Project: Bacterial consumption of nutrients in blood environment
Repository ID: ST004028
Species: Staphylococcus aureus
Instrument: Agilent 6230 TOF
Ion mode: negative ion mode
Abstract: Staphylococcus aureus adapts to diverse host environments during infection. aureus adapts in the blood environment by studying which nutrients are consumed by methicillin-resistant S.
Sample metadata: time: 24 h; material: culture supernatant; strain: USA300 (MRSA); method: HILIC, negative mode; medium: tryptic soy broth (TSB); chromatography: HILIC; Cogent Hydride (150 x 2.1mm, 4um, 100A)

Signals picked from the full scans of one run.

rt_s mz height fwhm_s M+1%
597 548.195 3.2e4 9 27
597 570.178 1.1e4 10 -
597 474.207 7.9e3 32 -
598 323.134 9.8e3 20 -
598 372.110 7.3e3 9 -
598 614.225 6.6e3 10 46
598 274.077 6.1e3 19 -
598 417.174 5.2e3 13 -
599 300.092 1.1e4 17 -
599 111.875 6.8e3 16 -
599 258.073 6.1e3 20 -
600 329.146 1.6e4 12 -
600 668.304 7.0e3 25 -
600 430.191 5.7e3 11 -
601 273.075 4.0e4 15 -
601 452.250 1.7e4 10 34
601 115.920 1.5e4 104 -
601 275.072 1.5e4 15 -
601 365.129 1.2e4 11 -
601 482.188 8.9e3 6 -
601 385.134 8.7e3 12 -
601 283.102 7.5e3 16 -
601 336.105 6.6e3 6 -
602 475.194 1.7e4 37 34
602 550.180 5.8e3 10 -
603 363.143 1.2e4 21 27
603 321.127 6.0e3 28 -
603 1037.983 5.7e3 6 -
603 127.014 5.4e3 185 -
604 146.923 7.9e3 109 -
605 447.193 8.5e3 8 34
605 438.234 6.9e3 19 36
605 390.132 6.7e3 7 -
606 389.117 3.6e4 31 -
607 112.039 3.7e4 52 -
607 218.962 1.1e4 51 -
607 65.999 7.1e3 51 -
608 142.978 2.0e4 94 -
608 573.318 1.2e4 66 -
608 650.516 9.0e3 51 28
608 136.976 5.9e3 7 -
608 513.225 5.7e3 20 -
608 193.074 5.3e3 22 -
609 307.066 4.0e4 13 18
609 311.101 3.0e4 42 17
609 894.388 1.0e4 13 56
609 904.416 9.0e3 13 57
609 231.045 7.2e3 13 -
609 256.067 6.2e3 10 -
609 375.069 5.8e3 35 -
610 836.429 4.3e4 13 53
610 229.046 1.9e4 13 -
610 935.518 1.5e4 10 59
610 431.172 8.8e3 13 -
610 571.496 8.6e3 58 -
610 251.095 6.1e3 14 -
611 145.923 2.2e4 107 -
611 888.390 5.8e3 10 50
611 764.283 5.8e3 12 47
611 449.205 5.4e3 11 -
612 686.267 1.6e4 11 -
612 447.210 1.5e4 9 -
612 696.295 1.4e4 10 37
612 137.968 7.5e3 67 -
612 866.406 6.7e3 12 54
612 138.860 5.7e3 61 -
612 525.235 5.5e3 9 -
613 357.170 1.1e4 7 -
613 252.097 1.0e4 17 -
613 688.265 7.5e3 13 -
614 393.154 2.0e4 12 22
614 288.075 1.8e4 18 19
614 335.107 8.9e3 11 -
614 1021.650 7.2e3 14 -
614 479.193 6.2e3 17 -
615 477.171 4.1e4 13 27
615 409.182 8.2e3 14 -
615 238.985 6.8e3 85 -
615 358.097 5.5e3 13 -
615 417.165 5.3e3 8 -
616 598.283 3.2e4 9 35
616 366.092 2.6e4 18 -
616 601.276 1.1e4 13 -
616 209.972 7.6e3 69 -
616 291.070 6.8e3 21 -
617 1165.810 8.3e3 15 86
617 290.072 6.4e3 20 -
617 321.053 5.6e3 10 -
617 620.264 5.5e3 10 -
618 223.082 3.8e4 19 15
618 495.300 7.4e3 39 -
618 589.310 5.9e3 88 -
619 112.937 1.4e4 111 -
619 684.255 7.8e3 11 43
619 864.396 6.2e3 10 53
620 360.106 9.4e3 37 -
620 694.283 5.6e3 10 46
620 288.945 5.2e3 40 -
621 566.257 8.1e3 12 43
621 381.136 7.0e3 13 -
621 182.990 5.7e3 18 -
622 379.139 1.5e4 12 -
622 349.126 1.3e4 11 -
622 94.924 1.2e4 85 -
622 142.928 1.1e4 77 -
622 353.007 7.1e3 27 -
623 351.111 6.5e3 6 -
623 1037.994 6.0e3 5 -
623 250.965 5.5e3 56 -
624 136.862 3.8e4 103 -
624 286.949 2.8e4 47 -
624 136.886 2.6e4 95 -
624 208.932 2.4e4 38 -
624 155.011 2.2e4 72 -
624 463.183 1.5e4 18 35
624 327.070 1.4e4 16 -
624 1065.926 1.2e4 65 41
624 90.150 7.7e3 8 -
624 431.024 7.6e3 98 -
624 1055.874 5.6e3 51 -
624 357.133 5.3e3 55 -
625 204.970 9.1e3 102 -
625 983.994 7.6e3 136 -
626 146.964 1.7e4 25 -
627 92.927 1.7e4 52 -
627 129.975 1.3e4 51 -
627 201.064 8.8e3 17 -
627 157.009 8.3e3 69 -
628 296.053 7.9e3 20 -
628 124.954 5.3e3 86 -
629 249.963 2.3e4 70 -
629 378.162 8.9e3 15 -
629 316.947 7.3e3 96 -
629 186.070 6.1e3 22 -
629 262.089 5.8e3 18 -
630 104.953 2.2e4 96 -
630 595.143 1.4e4 12 30
630 176.042 9.7e3 18 -
630 182.030 9.5e3 54 -
630 403.181 8.7e3 16 -
630 238.930 8.7e3 93 -
630 135.894 8.0e3 87 -
630 186.001 7.7e3 48 -
630 268.035 6.9e3 29 -
630 306.918 5.9e3 65 -
631 331.082 8.4e3 22 -
632 174.045 1.3e4 20 -
632 154.973 9.5e3 100 -
632 83.975 6.2e3 86 -
633 252.061 2.7e4 22 14
633 194.102 2.4e4 21 -
633 376.166 2.1e4 17 -
633 81.978 1.8e4 97 -
633 485.199 8.6e3 12 -
633 386.194 6.9e3 18 -
633 578.279 5.6e3 18 -
634 454.183 2.9e4 18 25
634 279.080 1.2e4 20 -
635 296.980 8.9e3 59 -
636 389.156 2.4e4 7 -
636 184.073 1.9e4 19 -
636 461.141 7.5e3 10 -
636 418.182 6.7e3 13 -
636 633.266 5.3e3 16 -
637 393.152 4.0e4 8 25
637 631.250 2.0e4 9 32
637 353.182 1.2e4 9 25
637 507.146 1.0e4 5 -
637 391.155 9.4e3 10 -
637 591.282 6.2e3 11 -
637 319.127 5.8e3 12 -
638 467.175 6.1e3 9 -
639 362.145 3.8e4 11 20
639 741.323 1.2e4 9 46
639 734.265 1.1e4 10 40
639 476.144 7.5e3 9 -
639 609.158 7.0e3 9 -
639 600.244 6.0e3 11 -
640 398.123 1.9e4 11 21
640 571.130 1.8e4 8 34
640 698.287 8.7e3 10 43
641 250.093 3.5e4 10 -
641 665.302 1.1e4 9 40
641 251.093 7.8e3 14 -
644 309.155 1.0e4 9 -
644 238.987 5.8e3 9 -
645 406.149 1.4e4 8 -
645 441.209 8.7e3 13 -
646 407.166 1.1e4 44 -
647 618.672 8.1e3 102 59
647 600.228 6.7e3 5 -
647 408.157 5.6e3 18 -
647 351.087 5.3e3 6 -
648 568.213 4.3e4 6 27
648 566.257 2.2e4 6 35
648 770.339 1.7e4 5 34
648 705.331 1.4e4 6 40
648 732.299 1.3e4 7 48
648 590.195 8.6e3 7 -
648 90.149 7.8e3 11 -
648 350.103 6.6e3 8 -
648 486.187 6.5e3 7 -
649 967.397 3.1e4 7 54
649 945.416 2.1e4 7 56
649 495.218 5.9e3 8 -
649 238.984 5.4e3 33 -
650 297.104 2.1e4 6 -
650 264.109 2.1e4 7 -
650 329.148 6.0e3 32 -
650 368.074 5.2e3 6 -
651 310.114 2.6e4 7 17
651 513.222 2.1e4 5 25
651 768.894 1.1e4 7 95
651 355.064 7.8e3 5 -
651 535.208 7.8e3 8 29
651 333.084 7.0e3 8 -
651 557.188 5.5e3 6 -
651 191.018 5.3e3 18 -
652 234.988 5.5e3 25 -
653 420.165 2.1e4 6 26
653 384.187 5.9e3 6 -
654 277.107 2.1e4 5 -
654 355.122 1.4e4 7 -
654 479.227 1.3e4 6 -
654 279.104 9.8e3 8 -
654 498.175 8.4e3 67 -
654 304.125 6.7e3 4 -
655 720.301 1.7e4 10 48
655 1037.985 6.6e3 38 -
655 375.069 5.7e3 10 -
656 462.176 7.3e3 9 31
656 761.367 5.8e3 7 -
657 648.296 4.0e4 5 36
657 840.389 1.7e4 7 45
657 678.276 1.6e4 7 38
657 706.256 1.3e4 7 31
657 1183.608 1.3e4 5 62
657 716.283 1.2e4 6 43
657 670.278 1.1e4 7 -
657 774.242 9.9e3 7 39
657 696.229 8.2e3 7 -
657 784.271 7.7e3 8 41
657 697.240 7.5e3 8 58
657 1161.628 7.3e3 5 62
657 694.300 6.4e3 4 41
657 898.347 5.7e3 8 56
657 764.212 5.6e3 8 -
659 493.242 6.7e3 5 -
659 686.753 6.1e3 10 -
659 351.083 5.8e3 10 -
660 291.121 1.7e4 6 -
660 369.137 1.1e4 6 25
660 571.131 9.8e3 5 -
660 323.072 5.5e3 57 -
661 500.185 8.0e3 13 32
661 756.267 6.8e3 8 -
663 411.056 8.7e3 38 -
664 651.345 2.5e4 5 38
664 441.054 8.9e3 102 -
664 509.042 5.7e3 101 -
665 164.946 2.7e4 42 -
665 119.946 1.9e4 21 -
665 357.041 1.2e4 66 -
665 353.009 6.1e3 42 -
666 172.941 2.0e4 27 -
666 335.061 1.7e4 59 19
666 116.927 1.4e4 117 -
666 475.189 1.0e4 66 40
666 270.955 8.6e3 43 -
666 940.347 6.4e3 4 -
667 497.171 3.4e4 36 -
667 130.956 1.8e4 85 -
667 98.957 9.5e3 58 -
667 182.031 5.9e3 34 -
667 479.220 5.8e3 7 -
668 322.068 4.3e4 28 14
668 140.985 3.8e4 105 -
668 121.943 8.0e3 22 -
668 232.934 7.6e3 35 -
668 651.243 6.5e3 8 -
668 160.915 6.3e3 85 -
668 126.954 5.3e3 23 -
669 550.262 3.0e4 6 29
669 297.046 2.9e4 78 15
669 208.932 2.1e4 36 -
669 629.260 1.9e4 6 -
669 162.838 1.2e4 39 -
669 363.037 9.2e3 102 -
669 681.355 5.9e3 5 -
669 499.010 5.4e3 29 -
670 351.101 1.4e4 7 -
670 315.129 7.1e3 6 -
670 553.232 5.9e3 5 -
671 667.340 1.6e4 5 -
671 160.841 1.3e4 47 -
671 547.119 1.3e4 5 -
672 375.150 7.1e3 6 -
672 1021.631 6.9e3 12 -
673 264.147 4.2e4 6 18
673 342.163 4.1e4 6 -
673 958.972 2.1e4 138 -
673 466.267 7.0e3 6 -
673 291.166 6.7e3 6 -
674 90.144 8.0e3 4 -
674 209.970 6.1e3 11 -
674 63.983 6.0e3 112 -
674 306.081 5.7e3 43 -
674 526.185 5.6e3 7 -
675 744.338 7.7e3 6 -
677 293.101 3.0e4 9 -
677 136.885 1.2e4 5 -
677 245.125 1.1e4 6 -
677 397.080 1.0e4 4 -
677 463.196 9.3e3 6 -
677 281.102 8.3e3 5 -
678 267.106 8.2e3 6 -
678 1044.482 6.5e3 6 -
678 1066.467 5.4e3 5 -
678 536.249 5.2e3 4 -
679 290.109 3.1e4 5 -
679 295.096 1.8e4 4 -
680 316.114 2.6e4 8 -
680 352.091 2.0e4 7 -
680 430.109 8.1e3 6 -
681 257.124 1.9e4 9 -
681 335.155 1.6e4 7 -
681 501.248 1.2e4 6 -
681 317.138 1.0e4 5 -
681 554.219 8.4e3 7 -
681 274.139 5.4e3 4 -
682 375.151 3.5e4 4 -
682 695.299 1.7e4 4 -
682 880.387 8.3e3 3 -
683 222.048 2.2e4 7 -
683 590.332 9.0e3 12 -
683 212.020 8.1e3 7 -
683 290.036 7.8e3 7 -
683 252.028 7.6e3 5 -
683 631.309 7.2e3 4 -
683 736.386 5.8e3 4 76
683 486.280 5.7e3 6 -
683 515.267 5.4e3 5 -
683 610.277 5.2e3 4 -
684 396.189 2.8e4 5 -
684 338.096 1.9e4 6 -
684 253.988 8.1e3 5 -
684 332.115 7.3e3 4 -
684 1121.462 5.4e3 6 68
685 328.172 3.6e4 4 -
685 224.103 1.8e4 6 -
685 422.215 1.8e4 4 -
685 705.373 1.3e4 6 -
685 350.156 1.2e4 4 -
685 774.444 7.3e3 4 -
685 462.215 5.8e3 6 -
686 553.369 3.0e4 5 39
686 380.227 2.0e4 4 -
686 768.341 1.6e4 5 -
686 413.249 1.4e4 7 -
686 209.080 1.3e4 4 -
686 744.436 1.1e4 4 -
686 414.145 1.1e4 9 -
686 437.242 9.5e3 7 -
686 693.371 8.9e3 5 -
686 752.378 6.9e3 4 -
687 531.278 4.1e4 4 35
687 640.401 3.7e4 5 -
687 495.240 1.7e4 9 -
687 467.254 1.5e4 5 -
687 720.359 1.3e4 5 -
687 637.331 1.3e4 5 -
687 667.364 1.0e4 6 -
687 907.469 7.4e3 4 -
687 638.324 6.4e3 4 -
687 538.279 6.2e3 6 -
688 303.122 3.2e4 4 -
688 241.091 3.1e4 5 -
688 480.229 2.5e4 7 -
688 568.298 2.0e4 5 -
688 402.191 1.9e4 4 -
688 455.221 1.8e4 6 -
688 404.178 1.8e4 5 -
688 464.266 1.8e4 7 -
688 409.219 1.7e4 5 -
688 263.171 1.5e4 12 -
688 578.328 1.4e4 4 -
688 474.242 1.4e4 6 -
688 564.310 1.3e4 5 -
688 834.417 1.3e4 4 -
688 565.308 1.2e4 5 -
688 529.316 1.2e4 7 -
688 625.318 1.0e4 4 -
688 730.416 1.0e4 6 -
688 526.333 9.7e3 7 -
688 513.257 9.1e3 7 -
688 308.156 8.4e3 4 -
688 726.367 8.3e3 6 -
688 499.242 7.8e3 6 -
688 508.281 7.3e3 4 -
688 611.301 7.3e3 5 -
